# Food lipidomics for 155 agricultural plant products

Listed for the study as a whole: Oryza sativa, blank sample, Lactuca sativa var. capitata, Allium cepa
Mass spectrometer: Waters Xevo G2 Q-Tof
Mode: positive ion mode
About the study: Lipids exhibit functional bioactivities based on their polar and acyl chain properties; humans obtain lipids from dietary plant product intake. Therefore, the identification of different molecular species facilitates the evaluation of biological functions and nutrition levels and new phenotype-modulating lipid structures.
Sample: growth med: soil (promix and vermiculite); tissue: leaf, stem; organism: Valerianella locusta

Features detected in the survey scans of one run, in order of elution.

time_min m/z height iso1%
2.34 678.4324 1.3e3 46
2.34 646.4611 1.3e3 -
2.34 633.4321 3.6e2 -
2.34 191.1767 3.3e2 -
2.34 987.6006 4.6e2 -
2.34 440.3558 3.8e2 -
2.34 744.4622 2.9e2 -
2.34 439.3456 7.4e2 -
2.34 582.4093 4.8e2 -
2.34 991.5667 3.5e2 -
2.35 986.6093 5.9e2 -
2.35 582.3983 4.8e2 -
2.35 755.4414 4.3e2 -
2.36 580.3996 1.0e3 -
2.36 721.4511 9.2e2 -
2.36 170.1291 5.7e2 -
2.36 758.4658 3.8e2 -
2.36 818.5171 2.8e2 -
2.37 743.4250 1.1e3 -
2.37 620.4356 1.1e3 -
2.37 581.4041 1.1e3 -
2.37 559.3999 7.0e2 -
2.37 385.1333 5.0e2 -
2.37 839.5451 3.1e2 -
2.38 738.4781 1.5e3 39
2.38 727.4656 2.8e2 -
2.38 829.5086 2.8e2 -
2.39 559.3898 8.3e2 -
2.39 580.3754 4.7e2 -
2.39 541.3906 4.3e2 -
2.39 271.2791 4.1e2 -
2.39 676.4485 4.0e2 -
2.39 624.4328 3.8e2 -
2.41 681.4982 1.2e3 -
2.41 623.4046 9.6e2 -
2.42 639.3770 6.2e2 -
2.42 582.4111 3.6e2 -
2.42 241.2051 3.2e2 -
2.45 285.2252 5.2e2 -
2.47 810.5076 8.6e2 -
2.47 1137.0003 6.8e2 -
2.47 1138.3422 4.8e2 -
2.47 336.3226 3.2e2 -
2.47 1134.6364 3.1e2 -
2.48 1137.6634 1.6e3 -
2.48 149.9320 8.0e2 -
2.48 567.3771 8.0e2 -
2.48 660.4302 3.0e2 -
2.48 770.4514 2.8e2 -
2.50 794.5010 8.6e2 -
2.50 182.1318 3.5e2 -
2.50 777.5022 3.2e2 -
2.51 655.4413 5.9e2 -
2.51 700.4495 5.2e2 -
2.51 282.2813 4.6e2 -
2.51 795.4895 3.4e2 -
2.51 144.9856 2.9e2 -
2.51 371.1118 2.8e2 -
2.51 1087.5747 2.8e2 -
2.53 582.4016 8.9e2 -
2.53 1085.8934 8.2e2 235
2.53 283.2031 7.5e2 -
2.53 509.3509 6.7e2 -
2.53 547.4000 6.4e2 -
2.53 690.4991 3.1e2 -
2.53 271.2832 2.9e2 -
2.55 167.1075 1.5e3 -
2.55 581.3989 1.1e3 -
2.55 1086.9072 8.6e2 -
2.55 841.5605 8.4e2 -
2.55 491.3511 8.2e2 -
2.55 547.3908 6.8e2 -
2.55 757.4631 6.0e2 -
2.55 233.1574 5.2e2 -
2.55 221.1515 5.2e2 -
2.57 794.5137 5.8e2 -
2.57 170.1260 4.8e2 -
2.57 379.2649 3.4e2 -
2.57 233.1543 3.0e2 -
2.58 271.2731 6.0e2 -
2.58 371.1001 4.5e2 -
2.58 842.5529 3.8e2 -
2.60 586.4303 1.1e3 -
2.60 619.4120 9.6e2 -
2.60 825.5484 8.8e2 -
2.60 418.7758 4.7e2 -
2.62 419.7813 1.3e3 -
2.62 825.5676 1.2e3 -
2.62 1082.2196 6.2e2 -
2.62 789.4989 4.1e2 -
2.62 763.5066 3.8e2 -
2.62 149.0223 3.2e2 -
2.64 1081.9196 1.4e3 -
2.64 801.4784 1.4e3 65
2.64 328.3222 7.0e2 -
2.64 814.5551 3.9e2 -
2.66 801.4604 9.8e2 -
2.66 727.4732 4.0e2 -
2.68 837.5480 6.7e2 -
2.68 301.2168 5.4e2 -
2.68 349.2595 5.0e2 -
2.68 975.5296 4.1e2 -
2.69 509.3570 1.6e3 -
2.69 968.5919 1.2e3 -
2.69 492.3385 9.2e2 -
2.69 147.9338 8.0e2 -
2.69 773.5155 7.6e2 40
2.69 375.2720 6.9e2 -
2.69 299.2044 6.8e2 -
2.69 787.5160 6.5e2 -
2.69 748.4825 6.3e2 -
2.69 969.6132 6.3e2 -
2.69 611.4681 5.3e2 -
2.69 789.5213 4.7e2 -
2.69 747.5005 4.4e2 -
2.69 149.0259 4.2e2 -
2.69 170.1339 3.5e2 -
2.71 586.4228 8.3e2 -
2.71 783.4616 5.2e2 63
2.71 791.5265 5.2e2 -
2.71 838.5246 5.0e2 -
2.71 935.5604 4.7e2 -
2.71 618.4318 4.3e2 -
2.71 659.4689 3.9e2 -
2.71 335.2559 3.5e2 -
2.71 969.5742 3.5e2 -
2.71 171.1534 2.9e2 -
2.71 714.5237 2.8e2 -
2.72 991.5608 7.9e2 -
2.72 690.5159 4.5e2 -
2.72 645.4046 3.8e2 -
2.72 582.4002 3.3e2 -
2.72 839.5578 3.3e2 -
2.74 144.9820 2.8e2 -
2.77 843.5611 1.3e3 17
2.77 1081.5664 1.1e3 -
2.77 794.5327 9.0e2 -
2.77 900.5981 4.9e2 -
2.77 832.5167 4.2e2 -
2.77 793.5091 3.8e2 -
2.77 661.4734 3.2e2 -
2.77 171.1478 2.7e2 -
2.79 757.4625 7.1e2 -
2.79 741.4726 6.9e2 -
2.81 312.2433 5.7e2 -
2.81 241.2013 3.0e2 -
2.82 660.4753 3.2e2 -
2.82 520.3655 3.1e2 -
2.83 311.2397 1.3e3 -
2.83 785.4734 5.5e2 -
2.83 946.6121 5.2e2 -
2.83 244.1932 4.9e2 -
2.84 604.4146 1.3e3 -
2.84 568.4253 6.5e2 -
2.86 221.1508 9.9e2 -
2.86 419.7784 8.7e2 45
2.86 411.2817 6.1e2 -
2.86 864.5711 5.2e2 -
2.86 747.5157 5.1e2 -
2.86 568.4123 4.5e2 -
2.86 830.5691 4.2e2 -
2.88 421.2748 1.5e3 -
2.88 841.5390 6.1e2 -
2.88 602.3247 6.1e2 -
2.88 799.5426 5.6e2 -
2.88 683.5145 5.2e2 -
2.88 970.6159 4.9e2 -
2.88 142.0252 4.5e2 -
2.88 759.4746 3.6e2 -
2.90 350.2617 1.5e3 50
2.90 821.5535 1.2e3 -
2.90 410.7717 1.1e3 -
2.90 851.5751 9.6e2 -
2.90 342.2645 9.4e2 40
2.90 424.2920 3.6e2 -
2.90 335.2497 2.6e2 -
2.90 341.2564 2.6e2 -
2.92 810.5729 8.0e2 -
2.92 778.5086 7.3e2 -
2.92 188.9577 7.1e2 -
2.92 805.5234 4.4e2 -
2.92 792.5434 4.0e2 -
2.92 791.5616 3.5e2 -
2.92 782.5145 3.3e2 -
2.92 569.4321 2.6e2 -
2.94 552.3959 7.0e2 -
2.94 865.5831 6.6e2 -
2.94 882.5943 5.1e2 -
2.94 361.2512 3.7e2 -
2.94 610.4673 2.8e2 -
2.96 190.9574 7.2e2 -
2.96 756.5194 7.0e2 48
2.96 899.5573 6.2e2 -
2.96 882.5765 5.2e2 -
2.96 847.5747 4.1e2 -
2.97 379.2596 8.3e2 -
2.97 795.5351 7.9e2 -
2.97 779.5152 5.4e2 -
2.97 416.7886 3.3e2 -
2.98 424.7906 1.2e3 -
